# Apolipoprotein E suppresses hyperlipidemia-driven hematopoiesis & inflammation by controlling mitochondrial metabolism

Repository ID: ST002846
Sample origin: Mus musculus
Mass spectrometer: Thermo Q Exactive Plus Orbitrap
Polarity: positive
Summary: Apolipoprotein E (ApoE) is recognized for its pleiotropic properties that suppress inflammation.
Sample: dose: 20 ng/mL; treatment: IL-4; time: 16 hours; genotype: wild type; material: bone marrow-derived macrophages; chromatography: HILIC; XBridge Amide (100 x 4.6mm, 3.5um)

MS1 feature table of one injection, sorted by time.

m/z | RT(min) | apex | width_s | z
496.045 | 9.78 | 8.7e5 | 8 | -
755.536 | 9.78 | 4.6e5 | 11 | 2
578.047 | 9.78 | 4.4e5 | 7 | -
660.050 | 9.78 | 4.2e5 | 8 | -
586.055 | 9.81 | 1.7e6 | 16 | 1
668.058 | 9.81 | 1.4e6 | 15 | 1
872.043 | 9.81 | 1.4e6 | 16 | 1
750.061 | 9.81 | 1.1e6 | 16 | 1
310.057 | 9.81 | 1.1e6 | 8 | -
81.988 | 9.81 | 8.7e5 | 38 | -
714.536 | 9.81 | 6.7e5 | 10 | -
288.075 | 9.81 | 6.2e5 | 7 | -
313.999 | 9.81 | 5.8e5 | 13 | -
731.995 | 9.81 | 4.4e5 | 39 | -
703.511 | 9.81 | 4.3e5 | 15 | -
796.537 | 9.81 | 4.2e5 | 15 | -
369.073 | 9.81 | 3.3e5 | 8 | -
776.029 | 9.81 | 3.3e5 | 11 | -
318.065 | 9.81 | 2.9e5 | 10 | -
152.022 | 9.81 | 2.7e5 | 13 | -
300.946 | 9.81 | 2.7e5 | 24 | -
259.048 | 9.81 | 2.6e5 | 13 | -
123.003 | 9.81 | 2.2e5 | 11 | -
105.022 | 9.81 | 1.8e5 | 33 | -
175.045 | 9.84 | 6.4e5 | 15 | -
149.993 | 9.84 | 4.8e5 | 16 | -
674.972 | 9.84 | 4.3e5 | 26 | -
195.085 | 9.84 | 3.5e5 | 13 | -
356.020 | 9.84 | 3.0e5 | 13 | -
350.966 | 9.84 | 2.6e5 | 13 | -
274.018 | 9.84 | 2.4e5 | 8 | -
236.062 | 9.84 | 1.8e5 | 13 | -
285.976 | 9.86 | 1.1e6 | 52 | -
192.015 | 9.86 | 9.0e5 | 15 | -
368.973 | 9.86 | 7.7e5 | 38 | -
282.072 | 9.86 | 4.5e5 | 13 | -
532.981 | 9.86 | 4.4e5 | 46 | -
430.103 | 9.86 | 3.4e5 | 13 | -
632.533 | 9.86 | 3.2e5 | 15 | -
177.074 | 9.86 | 2.5e5 | 10 | -
482.071 | 9.86 | 2.1e5 | 10 | -
91.058 | 9.86 | 1.9e5 | 10 | -
832.063 | 9.89 | 6.3e5 | 15 | -
122.964 | 9.89 | 5.4e5 | 28 | -
686.999 | 9.89 | 4.9e5 | 44 | -
769.503 | 9.89 | 4.3e5 | 36 | -
776.989 | 9.92 | 1.5e6 | 49 | -
286.970 | 9.92 | 1.1e6 | 44 | -
269.165 | 9.92 | 7.9e5 | 34 | -
64.035 | 9.92 | 7.4e5 | 49 | -
187.012 | 9.92 | 4.4e5 | 15 | -
271.059 | 9.92 | 3.2e5 | 10 | -
63.962 | 9.92 | 1.8e5 | 15 | -
104.996 | 9.95 | 1.7e6 | 144 | -
858.991 | 9.95 | 1.4e6 | 38 | -
656.047 | 9.95 | 1.3e6 | 10 | -
128.953 | 9.95 | 9.8e5 | 21 | -
738.050 | 9.95 | 9.6e5 | 13 | -
433.029 | 9.95 | 8.8e5 | 41 | -
120.066 | 9.95 | 7.4e5 | 13 | -
851.506 | 9.95 | 5.0e5 | 44 | -
268.829 | 9.95 | 4.6e5 | 28 | -
433.044 | 9.95 | 4.0e5 | 10 | -
708.531 | 9.95 | 4.0e5 | 16 | -
218.943 | 9.95 | 3.9e5 | 29 | -
797.977 | 9.95 | 3.4e5 | 23 | -
105.083 | 9.95 | 3.4e5 | 49 | -
433.344 | 9.95 | 2.7e5 | 23 | -
84.064 | 9.95 | 2.6e5 | 16 | -
556.995 | 9.95 | 2.3e5 | 28 | -
149.251 | 9.95 | 1.9e5 | 33 | -
244.045 | 9.95 | 1.6e5 | 18 | -
105.046 | 9.97 | 8.3e5 | 23 | -
820.053 | 9.97 | 5.8e5 | 15 | -
146.025 | 10.00 | 5.2e5 | 34 | -
633.971 | 10.00 | 5.2e5 | 29 | -
271.067 | 10.00 | 5.1e5 | 21 | -
266.953 | 10.00 | 4.9e5 | 16 | -
188.193 | 10.00 | 4.4e5 | 21 | -
474.006 | 10.00 | 3.9e5 | 28 | -
777.992 | 10.00 | 3.4e5 | 42 | -
268.962 | 10.00 | 2.4e5 | 13 | -
63.778 | 10.00 | 2.4e5 | 18 | -
160.034 | 10.00 | 2.1e5 | 24 | -
207.159 | 10.00 | 2.1e5 | 18 | -
382.949 | 10.00 | 2.1e5 | 23 | -
63.997 | 10.03 | 6.8e5 | 24 | -
351.030 | 10.03 | 5.1e5 | 10 | -
105.495 | 10.03 | 3.7e5 | 18 | -
664.997 | 10.03 | 2.3e5 | 13 | -
367.978 | 10.05 | 8.7e5 | 51 | -
531.985 | 10.05 | 5.6e5 | 51 | -
872.493 | 10.05 | 4.3e5 | 31 | -
695.989 | 10.05 | 3.8e5 | 54 | -
224.185 | 10.05 | 2.7e5 | 28 | -
350.750 | 10.05 | 2.3e5 | 15 | -
613.987 | 10.08 | 5.3e5 | 36 | -
161.993 | 10.08 | 2.4e5 | 36 | -
326.031 | 10.08 | 2.2e5 | 11 | -
140.043 | 10.11 | 7.2e5 | 11 | -
